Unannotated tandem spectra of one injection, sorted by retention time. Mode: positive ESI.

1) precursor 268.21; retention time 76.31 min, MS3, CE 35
m/z;RelativeIntensity
212.1215;1.000
252.2168;0.074

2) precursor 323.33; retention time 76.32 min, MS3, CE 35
m/z;RelativeIntensity
109.0401;0.094
118.6990;0.277
120.9098;0.411
135.0179;0.179
141.1334;0.173
142.8266;0.115
145.1213;0.114
149.2397;0.128
173.8414;0.437
182.9681;0.250
191.4658;0.276
225.1839;0.167
226.9932;0.654
246.3533;0.444
247.1975;0.162
277.4622;0.093
279.2721;0.399
287.1172;0.268
305.0266;1.000
305.6526;0.510

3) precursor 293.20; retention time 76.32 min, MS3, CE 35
m/z;RelativeIntensity
119.1274;0.043
122.5565;0.048
139.1436;0.137
145.2562;0.044
183.1261;0.084
189.2475;0.026
235.0697;0.153
251.2238;0.071
275.1749;1.000

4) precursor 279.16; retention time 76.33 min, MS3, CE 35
m/z;RelativeIntensity
105.9822;0.192
135.1784;0.466
141.2648;0.192
153.1404;0.101
163.2669;0.171
164.9638;0.371
166.6258;0.251
169.1374;0.411
203.0840;1.000
221.3835;0.162
232.8925;0.316
237.4382;0.131
243.1337;0.279
261.1756;0.628

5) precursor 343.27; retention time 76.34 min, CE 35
m/z;RelativeIntensity
122.8806;0.010
243.0576;0.011
282.1579;0.309
283.2106;0.063
299.1367;0.070
307.2295;0.032
309.1712;0.013
310.1952;0.069
311.3085;0.023
313.2934;0.054
314.2971;0.021
325.2426;1.000
327.3988;0.070
328.1751;0.260
329.2329;0.057

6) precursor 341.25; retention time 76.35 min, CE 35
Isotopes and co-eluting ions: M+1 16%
m/z;RelativeIntensity
128.9586;0.014
149.1716;0.019
183.1681;0.015
191.1210;0.018
205.0379;0.014
211.0234;0.011
217.0478;0.011
282.8732;0.018
305.3494;0.031
323.3959;1.000

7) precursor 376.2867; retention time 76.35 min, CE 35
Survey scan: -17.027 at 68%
m/z;RelativeIntensity
154.8018;0.053
163.0622;0.103
175.0068;0.038
182.8242;0.036
194.9806;0.074
214.1282;0.047
236.7863;0.038
243.1929;0.069
255.3099;0.059
277.3055;0.036
291.0793;0.049
304.1946;0.105
307.0738;0.080
307.9409;0.026
318.1296;0.083
327.0689;0.318
340.1795;0.089
341.2645;0.965
346.4198;0.386
358.1328;1.000
358.9252;0.946
360.3145;0.033

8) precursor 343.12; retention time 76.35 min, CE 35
m/z;RelativeIntensity
281.0538;0.012
282.2159;0.368
283.2225;0.045
293.2819;0.023
294.2069;0.012
299.1872;0.171
300.1378;0.010
307.3808;0.017
310.0575;0.105
311.1516;0.021
313.2275;0.094
325.3152;1.000
327.2228;0.063
328.1908;0.505
329.2165;0.039

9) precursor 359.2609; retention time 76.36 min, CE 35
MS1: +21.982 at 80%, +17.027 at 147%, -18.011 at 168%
m/z;RelativeIntensity
117.0095;0.030
121.1471;0.029
133.0783;0.024
159.1349;0.018
189.1929;0.057
245.2285;0.021
259.1761;0.017
265.1494;0.189
275.0107;0.017
310.1702;0.040
318.1776;0.033
323.3162;0.044
327.1281;0.014
330.9154;0.019
341.3030;1.000
350.3006;0.027

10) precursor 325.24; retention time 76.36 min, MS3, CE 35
m/z;RelativeIntensity
92.8716;0.035
95.0773;0.034
123.0393;0.042
129.0477;0.044
155.0144;0.069
165.0288;0.047
169.1721;0.063
171.1604;0.087
183.0579;0.109
193.1347;0.040
195.0473;0.080
209.0876;0.093
211.2611;0.050
219.4931;0.054
243.3005;0.040
247.2574;0.316
265.2400;0.057
283.4920;0.066
289.1554;0.070
305.3269;0.039
307.2280;1.000
310.2216;0.079

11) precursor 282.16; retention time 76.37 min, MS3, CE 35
m/z;RelativeIntensity
135.0899;0.079
149.8555;0.046
211.1439;0.019
239.0747;0.402
241.1172;0.016
251.1913;0.491
252.1563;0.072
254.1183;0.685
266.1069;0.181
267.1189;1.000
267.9647;0.087

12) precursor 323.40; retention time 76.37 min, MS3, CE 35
m/z;RelativeIntensity
121.0855;0.085
128.9190;0.061
135.1262;0.068
145.1463;0.063
148.9630;0.088
157.0998;0.088
161.0648;0.060
168.9916;0.138
183.2190;0.301
195.2303;0.091
197.2435;0.061
209.1357;0.056
219.4122;0.059
241.3192;0.055
245.4633;0.231
247.1058;0.269
279.2455;0.065
281.3156;0.085
287.3175;0.061
295.2605;0.085
305.2347;1.000
307.2190;0.067

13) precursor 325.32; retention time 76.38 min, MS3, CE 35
m/z;RelativeIntensity
108.8453;0.031
128.7837;0.074
143.1646;0.031
151.1211;0.072
157.0419;0.035
161.1836;0.059
165.0850;0.032
169.1716;0.100
173.2874;0.025
180.7321;0.122
183.2554;0.052
191.1900;0.043
205.2863;0.088
211.0019;0.076
247.2956;0.409
269.3537;0.209
279.5021;0.027
283.2068;0.031
289.4820;0.030
307.2623;1.000
308.2507;0.042
309.9986;0.037

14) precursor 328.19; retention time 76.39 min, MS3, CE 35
m/z;RelativeIntensity
282.1847;1.000
299.1618;0.264
310.1875;0.112
311.0191;0.012
311.9735;0.043
313.1902;0.100
325.2207;0.032

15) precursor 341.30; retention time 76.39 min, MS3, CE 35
m/z;RelativeIntensity
106.8145;0.062
108.9156;0.032
120.9569;0.014
123.4991;0.029
134.8873;0.025
143.0767;0.020
148.6276;0.137
163.3253;0.041
173.1019;0.078
177.1703;0.082
187.3082;0.042
189.2370;0.018
201.2060;0.020
207.0629;0.063
233.3471;0.061
247.0615;0.034
251.3662;0.199
277.1782;0.073
295.2639;0.039
305.3515;0.148
323.2779;1.000

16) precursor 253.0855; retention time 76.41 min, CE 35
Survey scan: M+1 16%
m/z;RelativeIntensity
120.8884;0.042
123.0730;0.070
130.0905;0.026
133.0872;0.041
135.0483;0.032
150.9953;1.000
164.8482;0.026
167.1064;0.031
167.7997;0.038
170.9746;0.025
178.9794;0.057
188.9858;0.030
195.1309;0.113
207.1920;0.039
208.9782;0.063
210.9946;0.055
214.8963;0.024
217.2245;0.205
225.0925;0.113
235.1544;0.696
237.9770;0.160
239.1175;0.065

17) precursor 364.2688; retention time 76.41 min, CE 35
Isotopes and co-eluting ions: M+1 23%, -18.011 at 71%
m/z;RelativeIntensity
107.0181;0.126
124.9221;0.292
135.1716;0.107
179.1554;0.385
185.0737;0.279
209.2087;0.299
249.1695;0.395
260.8042;1.000
287.1169;0.211
295.2985;0.210
329.0953;0.715
332.9739;0.187
345.6790;0.830
347.1895;0.323
353.2325;0.167

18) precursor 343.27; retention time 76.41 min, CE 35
m/z;RelativeIntensity
254.9677;0.011
282.1388;0.535
283.2760;0.081
294.1972;0.019
299.2236;0.126
300.1513;0.024
307.3306;0.045
310.0776;0.125
311.2342;0.058
312.0769;0.025
313.1259;0.130
314.1577;0.014
325.2704;1.000
327.1574;0.072
328.1779;0.634
329.1748;0.062

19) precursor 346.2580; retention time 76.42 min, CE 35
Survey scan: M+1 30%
m/z;RelativeIntensity
123.0346;0.070
132.8601;0.069
189.1568;0.102
191.2239;0.109
205.0496;0.107
223.2261;0.117
227.2826;0.053
235.2260;0.285
240.2024;0.033
251.1322;0.114
265.2791;0.036
272.2610;0.137
275.1050;0.139
285.1842;0.061
285.9208;0.121
293.1773;0.565
297.0970;0.448
309.2285;0.087
311.0671;0.555
314.7960;0.080
328.0941;1.000
329.0977;0.712

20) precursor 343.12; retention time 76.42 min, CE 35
m/z;RelativeIntensity
168.9574;0.011
247.2228;0.016
269.1508;0.017
282.2369;0.504
283.1988;0.085
293.0221;0.010
294.0374;0.014
299.1936;0.133
300.2335;0.024
301.2206;0.016
307.2401;0.036
310.0613;0.196
311.0353;0.065
312.0114;0.030
313.1643;0.136
325.2919;1.000
327.3951;0.185
328.1736;0.782
329.2382;0.046
334.3215;0.011

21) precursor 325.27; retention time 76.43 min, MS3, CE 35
m/z;RelativeIntensity
104.5974;0.047
137.2271;0.035
145.1696;0.058
155.2634;0.042
159.0686;0.034
163.2387;0.040
165.1977;0.048
169.1013;0.076
183.0226;0.110
185.0086;0.077
193.0419;0.050
195.2317;0.099
197.2698;0.115
211.1604;0.068
225.2560;0.067
243.0773;0.048
247.2746;0.271
266.5800;0.040
279.0258;0.039
283.2036;0.036
307.2732;1.000
310.0817;0.034

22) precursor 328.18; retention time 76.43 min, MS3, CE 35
m/z;RelativeIntensity
282.2072;1.000
299.0941;0.243
310.0280;0.177
313.2095;0.151
325.1837;0.044
326.1163;0.027

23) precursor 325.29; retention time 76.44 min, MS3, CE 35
m/z;RelativeIntensity
95.0521;0.057
109.0534;0.059
123.0023;0.102
129.0816;0.069
135.2482;0.055
143.0585;0.053
144.8689;0.051
149.0625;0.061
151.0067;0.110
159.1228;0.048
164.9132;0.043
169.0291;0.076
183.1598;0.056
185.2529;0.070
193.0023;0.054
211.1298;0.048
225.1661;0.070
229.2419;0.057
247.3204;0.399
249.1225;0.051
307.2720;1.000
310.1653;0.043

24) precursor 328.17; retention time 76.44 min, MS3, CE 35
m/z;RelativeIntensity
282.1068;1.000
299.1528;0.226
310.2034;0.181
313.0634;0.186
325.2542;0.034
326.1742;0.021

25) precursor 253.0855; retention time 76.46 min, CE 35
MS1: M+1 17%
m/z;RelativeIntensity
106.9001;0.019
110.9748;0.024
114.9874;0.020
124.8910;0.028
129.0026;0.037
146.9527;0.034
149.1272;0.031
151.0443;1.000
151.9412;0.033
165.0004;0.026
169.0328;0.019
179.1023;0.042
182.9688;0.023
193.0851;0.035
197.1927;0.041
211.2437;0.110
217.1702;0.159
225.1942;0.175
231.9494;0.066
235.0072;0.446
238.1301;0.191
238.9348;0.055

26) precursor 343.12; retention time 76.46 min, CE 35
m/z;RelativeIntensity
153.0516;0.010
282.1422;0.697
283.1634;0.054
293.1619;0.019
297.2756;0.011
299.1513;0.205
299.9965;0.012
307.2452;0.034
309.3157;0.026
310.2460;0.131
311.3227;0.027
312.2457;0.024
313.2380;0.220
325.2236;1.000
325.9585;0.017
327.1728;0.135
328.1039;0.697
329.1413;0.081

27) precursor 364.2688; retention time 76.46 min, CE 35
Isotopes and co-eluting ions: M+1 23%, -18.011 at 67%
m/z;RelativeIntensity
112.9333;0.060
120.9862;0.063
122.9585;0.074
149.1808;0.068
162.9744;0.089
187.0571;0.063
194.9738;0.060
196.9253;0.072
202.9028;0.146
205.2226;0.099
223.1714;0.122
237.2444;0.083
265.2701;0.122
274.2205;0.225
283.0069;0.066
305.1641;0.145
307.2710;0.102
327.9702;0.134
328.9577;0.158
345.9983;1.000
347.1333;0.351
354.8867;0.079

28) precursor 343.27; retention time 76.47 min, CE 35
m/z;RelativeIntensity
185.1323;0.012
211.1577;0.014
247.1982;0.016
282.0770;0.579
283.1097;0.127
297.2386;0.011
299.1690;0.188
300.2904;0.052
307.3129;0.022
310.2033;0.207
311.2326;0.056
311.9967;0.015
313.1987;0.145
314.1425;0.038
325.3382;1.000
327.1776;0.118
328.1291;0.744
329.2156;0.096

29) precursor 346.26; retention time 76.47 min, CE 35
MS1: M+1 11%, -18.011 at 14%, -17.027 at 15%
m/z;RelativeIntensity
166.0895;0.124
169.8471;0.131
173.0410;0.149
187.1723;0.396
193.1356;0.118
197.0487;0.254
202.2465;0.452
235.1723;0.210
237.2177;0.136
253.1681;0.373
255.1720;0.279
257.2142;0.284
269.2032;0.370
275.1573;1.000
295.1094;0.215
297.2529;0.826
305.0178;0.301
311.1909;0.301
315.0536;0.323
319.6664;0.130
327.8543;0.547
329.1171;0.339

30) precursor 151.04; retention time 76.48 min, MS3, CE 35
m/z;RelativeIntensity
132.8783;1.000

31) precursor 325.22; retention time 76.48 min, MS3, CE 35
m/z;RelativeIntensity
123.0828;0.071
128.9274;0.030
137.2227;0.053
143.0817;0.048
145.0101;0.051
154.9082;0.031
163.3800;0.048
169.0511;0.037
170.9614;0.087
180.9473;0.031
183.1823;0.035
191.3847;0.053
211.2961;0.043
224.8553;0.030
229.2581;0.037
233.1325;0.057
247.2202;0.301
249.4661;0.035
279.1833;0.034
289.4421;0.044
307.3777;1.000
310.0703;0.138

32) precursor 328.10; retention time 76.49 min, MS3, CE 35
m/z;RelativeIntensity
280.5594;0.017
282.0729;1.000
299.1061;0.295
300.1986;0.013
310.2108;0.199
313.1930;0.090
325.2506;0.062

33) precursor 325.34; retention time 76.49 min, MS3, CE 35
m/z;RelativeIntensity
109.1010;0.135
122.9652;0.040
128.9617;0.085
137.1861;0.055
142.9039;0.059
151.1121;0.096
169.1013;0.124
170.9989;0.092
183.0851;0.048
187.0567;0.053
193.0244;0.044
201.1402;0.056
204.8745;0.036
211.1658;0.134
229.1759;0.053
247.2618;0.372
255.2854;0.097
263.2449;0.044
269.4998;0.044
279.2841;0.079
307.3115;1.000
310.1748;0.162

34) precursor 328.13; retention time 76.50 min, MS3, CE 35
m/z;RelativeIntensity
282.1970;1.000
299.1867;0.163
310.1730;0.152
313.1537;0.113
325.2350;0.072

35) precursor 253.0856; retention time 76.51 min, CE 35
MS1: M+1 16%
m/z;RelativeIntensity
128.9117;0.063
151.0915;0.768
151.8474;0.099
153.1737;0.094
165.9392;0.052
169.0730;0.050
170.8656;0.095
181.9088;0.066
185.0490;0.137
189.1298;0.061
193.0288;0.122
195.0625;0.060
197.0798;0.115
211.1544;0.052
212.1143;0.093
214.1091;0.101
217.2547;0.297
220.9380;0.077
224.9539;0.311
235.1341;1.000
238.2720;0.218
253.0867;0.685

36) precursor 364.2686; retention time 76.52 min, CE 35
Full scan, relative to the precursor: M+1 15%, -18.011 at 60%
m/z;RelativeIntensity
141.0487;0.133
148.9510;0.153
185.0662;0.133
186.9809;0.071
195.0874;0.262
223.1834;0.114
229.2501;0.064
244.0190;0.071
247.8813;0.080
273.2312;0.075
277.3205;0.080
304.7528;0.130
316.0804;0.069
320.2094;0.097
323.0127;0.089
333.0207;0.145
341.8285;0.102
343.2523;0.085
346.1241;1.000
347.1546;0.359
350.1230;0.162
354.7085;0.118

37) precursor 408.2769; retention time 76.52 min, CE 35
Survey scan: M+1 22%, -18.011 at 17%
m/z;RelativeIntensity
125.0428;0.066
139.0367;0.072
153.0188;0.103
209.1363;0.109
227.1392;0.115
263.3089;0.131
265.2576;0.117
272.1323;0.081
283.2329;0.122
316.9318;0.073
322.7450;0.115
323.3941;0.406
331.3779;0.106
355.2177;0.166
359.2190;0.072
360.1875;0.161
372.0274;0.144
373.2336;0.210
387.2368;0.242
388.0921;0.153
390.3006;1.000
391.1073;0.317

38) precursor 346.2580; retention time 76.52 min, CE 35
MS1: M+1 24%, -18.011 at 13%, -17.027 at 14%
m/z;RelativeIntensity
128.9495;0.080
169.0700;0.094
185.1442;0.106
197.1064;0.105
223.1411;0.167
227.1442;0.160
235.0746;0.131
239.0515;0.065
240.0892;0.081
251.2367;0.104
256.1285;0.162
267.0695;0.078
275.1444;0.223
279.2273;0.091
285.1723;0.087
293.3240;0.283
296.9382;0.086
310.9834;0.286
318.8106;0.103
326.3377;0.136
328.1702;1.000
328.9966;0.385

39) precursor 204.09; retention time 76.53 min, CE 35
m/z;RelativeIntensity
84.0076;0.040
84.9022;0.016
95.9508;0.166
113.9645;0.462
126.0222;0.457
127.0522;0.030
137.9874;0.219
143.9253;0.899
145.0841;0.090
150.0618;0.064
156.0395;0.230
162.0617;0.034
167.9576;1.000
173.8907;0.014
185.9763;0.459
187.0558;0.017

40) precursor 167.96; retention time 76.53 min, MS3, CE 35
m/z;RelativeIntensity
110.1024;0.428
121.9689;0.344
124.7922;0.096
126.0104;1.000
126.7042;0.279
138.0352;0.225
150.0553;0.336

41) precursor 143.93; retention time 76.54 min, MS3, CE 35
m/z;RelativeIntensity
126.0039;1.000

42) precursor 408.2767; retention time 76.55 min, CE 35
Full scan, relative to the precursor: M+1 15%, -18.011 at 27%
m/z;RelativeIntensity
123.0259;0.043
187.0384;0.061
226.9217;0.033
251.1112;0.060
253.1875;0.068
255.2568;0.029
269.2132;0.030
283.2713;0.050
300.9525;0.062
304.2862;0.067
323.2802;0.192
326.0117;0.036
329.8475;0.036
341.1718;0.077
346.1536;0.029
355.4215;0.043
359.0237;0.085
362.2046;0.031
367.2384;0.141
372.4582;0.033
390.3817;1.000
391.4077;0.240

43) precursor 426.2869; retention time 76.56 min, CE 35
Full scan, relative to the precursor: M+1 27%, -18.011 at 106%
m/z;RelativeIntensity
152.8915;0.097
176.9277;0.300
203.0571;0.371
208.9861;0.104
239.1651;0.131
268.8397;0.177
297.7681;0.466
312.9851;0.302
335.7917;0.162
339.2549;0.478
341.2960;0.112
343.1140;0.108
353.9990;0.212
366.3342;0.144
377.1536;0.100
390.9735;0.189
396.1545;0.526
397.7733;0.441
407.1027;0.171
408.2915;1.000
409.3933;0.340
417.3271;0.613

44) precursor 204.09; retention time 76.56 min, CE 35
m/z;RelativeIntensity
83.9584;0.018
95.9769;0.120
97.0057;0.020
113.9135;0.589
122.0014;0.013
125.9401;0.445
127.0633;0.049
137.9191;0.299
143.9720;0.966
145.0490;0.060
149.9809;0.078
156.0939;0.182
162.0555;0.015
167.9352;1.000
173.9964;0.011
186.0007;0.511
187.0183;0.026

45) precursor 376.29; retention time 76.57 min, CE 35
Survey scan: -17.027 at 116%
m/z;RelativeIntensity
122.9838;0.220
209.2543;0.078
213.7492;0.060
232.9917;0.381
239.0322;0.054
277.1583;0.072
285.2481;0.307
299.2162;0.294
313.2939;0.189
327.0116;0.514
335.0966;0.166
341.3344;1.000
359.2879;0.304

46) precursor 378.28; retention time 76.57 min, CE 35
m/z;RelativeIntensity
108.8830;0.091
113.0281;0.071
134.9573;0.063
151.0410;0.105
165.0967;0.085
168.0981;0.113
168.9070;0.132
177.0145;0.061
179.0296;0.069
237.2896;0.205
251.2526;0.118
253.0329;0.063
269.2736;0.215
288.1053;0.140
288.9277;0.154
290.2758;0.076
328.9681;0.091
337.1345;0.155
342.7963;0.514
347.0047;0.187
360.1242;0.700
361.0406;1.000

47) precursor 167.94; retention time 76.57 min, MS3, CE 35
m/z;RelativeIntensity
80.9847;0.049
98.0509;0.029
98.9837;0.128
110.0061;0.251
111.7235;0.024
125.9613;1.000
138.0086;0.297
149.9358;0.771

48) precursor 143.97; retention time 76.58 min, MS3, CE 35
m/z;RelativeIntensity
82.6402;0.020
83.9189;0.011
125.9525;1.000

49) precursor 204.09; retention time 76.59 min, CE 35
m/z;RelativeIntensity
83.9679;0.039
95.9264;0.106
96.9532;0.025
113.9467;0.438
126.0156;0.386
126.9939;0.064
137.9223;0.237
143.9240;1.000
144.9632;0.060
150.0199;0.108
155.9438;0.173
158.1437;0.010
161.9007;0.064
167.9933;0.864
173.8618;0.024
183.7752;0.012
186.0746;0.467
186.9891;0.013

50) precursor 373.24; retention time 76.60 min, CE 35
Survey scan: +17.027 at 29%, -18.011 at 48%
m/z;RelativeIntensity
175.2244;0.042
215.2055;0.022
221.0866;0.023
225.0368;0.036
227.1988;0.035
243.1740;0.083
247.1563;0.021
259.2661;0.027
269.2345;0.023
273.1539;0.068
279.2393;0.123
281.1301;0.059
283.0511;0.058
293.1307;0.045
294.8613;0.033
299.2869;0.023
313.1466;0.031
333.2887;0.025
337.0331;0.035
355.1308;1.000
356.1909;0.072
363.9143;0.029

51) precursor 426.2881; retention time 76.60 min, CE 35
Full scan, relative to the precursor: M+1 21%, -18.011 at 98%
m/z;RelativeIntensity
139.0567;0.080
200.1982;0.108
214.0541;0.236
277.0395;0.058
278.1311;0.043
285.1003;0.037
295.2934;0.055
318.1638;0.040
339.2631;0.046
342.2464;0.040
366.3484;0.208
367.1391;0.038
375.3094;0.086
377.4319;0.100
382.4059;0.047
383.9978;0.052
385.4114;0.094
389.9704;0.081
390.9442;0.191
394.3612;0.050
408.1232;1.000
408.8920;0.040

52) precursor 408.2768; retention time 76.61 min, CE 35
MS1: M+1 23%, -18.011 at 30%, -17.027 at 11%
m/z;RelativeIntensity
213.1921;0.038
265.2057;0.039
285.2240;0.063
287.0018;0.059
317.3400;0.065
317.9926;0.157
318.9409;0.133
323.3365;0.210
336.7995;0.095
340.2676;0.051
342.8159;0.115
345.1217;0.040
355.2420;0.117
358.2354;0.062
359.1482;0.066
362.3501;0.048
367.4094;0.034
372.2527;0.187
373.1198;0.107
389.6500;0.098
390.3359;1.000
391.0732;0.187

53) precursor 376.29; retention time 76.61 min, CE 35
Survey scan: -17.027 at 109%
m/z;RelativeIntensity
151.0701;0.224
185.0266;0.089
200.8597;0.100
225.0139;0.151
247.0186;0.183
264.1667;0.121
266.8270;0.123
272.9493;0.101
305.0280;0.107
313.3622;0.179
315.2739;0.098
316.3716;0.092
323.1401;0.180
326.9748;0.312
329.1261;0.126
330.3116;0.147
340.0232;0.085
341.0126;1.000
345.1500;0.283
349.0984;0.197
358.4195;0.574
359.2056;0.674

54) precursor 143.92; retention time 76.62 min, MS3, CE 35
m/z;RelativeIntensity
70.5819;0.014
126.0031;1.000

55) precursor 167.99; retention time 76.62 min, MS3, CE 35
m/z;RelativeIntensity
97.9538;0.203
107.6868;0.035
109.9535;0.737
123.9425;0.026
125.9544;1.000
127.0583;0.240
137.9731;0.308
150.0354;0.569

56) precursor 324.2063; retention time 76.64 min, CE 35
m/z;RelativeIntensity
212.2550;0.031
268.1371;1.000
310.0907;0.013

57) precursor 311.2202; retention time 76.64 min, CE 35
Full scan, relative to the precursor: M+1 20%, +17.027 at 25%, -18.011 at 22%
m/z;RelativeIntensity
139.0914;0.016
141.1169;0.012
145.1127;0.014
152.9023;0.019
155.0531;0.031
156.9914;0.014
187.1205;0.016
197.1938;0.019
199.0702;0.016
209.1114;0.015
211.1099;0.033
213.2523;0.025
225.1557;0.023
239.1042;0.021
253.1730;0.100
257.1858;0.016
265.2602;0.014
267.2568;0.022
269.0577;0.035
269.9004;0.026
275.1120;0.107
293.2046;1.000

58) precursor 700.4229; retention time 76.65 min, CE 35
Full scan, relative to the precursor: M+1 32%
m/z;RelativeIntensity
225.0722;0.120
253.1068;0.070
269.1254;0.236
353.3326;0.047
373.7248;0.099
397.1030;0.095
401.1204;0.067
441.1624;0.104
445.0233;0.205
463.1259;0.060
551.7203;0.040
656.7029;0.081
665.2862;0.115
682.7482;0.521
683.4008;1.000
698.6664;0.205

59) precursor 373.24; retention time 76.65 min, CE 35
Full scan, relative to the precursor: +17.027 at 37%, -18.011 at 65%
m/z;RelativeIntensity
143.0279;0.028
177.0498;0.025
186.9546;0.041
189.0512;0.065
239.1071;0.060
241.1446;0.040
257.1667;0.069
259.2870;0.025
264.9440;0.069
271.3386;0.060
279.2482;0.157
281.3298;0.151
283.0875;0.086
289.3533;0.052
301.3730;0.028
311.1164;0.035
327.2492;0.040
333.3134;0.032
337.4181;0.047
338.2907;0.041
342.2879;0.087
355.2105;1.000

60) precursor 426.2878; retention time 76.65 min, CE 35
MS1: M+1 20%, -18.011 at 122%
m/z;RelativeIntensity
125.0821;0.421
175.1235;0.283
332.2950;0.650
373.1291;1.000
378.0451;0.240
380.4567;0.316
408.2960;0.278

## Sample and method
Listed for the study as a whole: food metagenome, blank sample
Mass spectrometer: LTQ-FT (Thermo Fisher Scientific)
Sample: food: Lactic acid bacteria beverages; organism: food metagenome
Project: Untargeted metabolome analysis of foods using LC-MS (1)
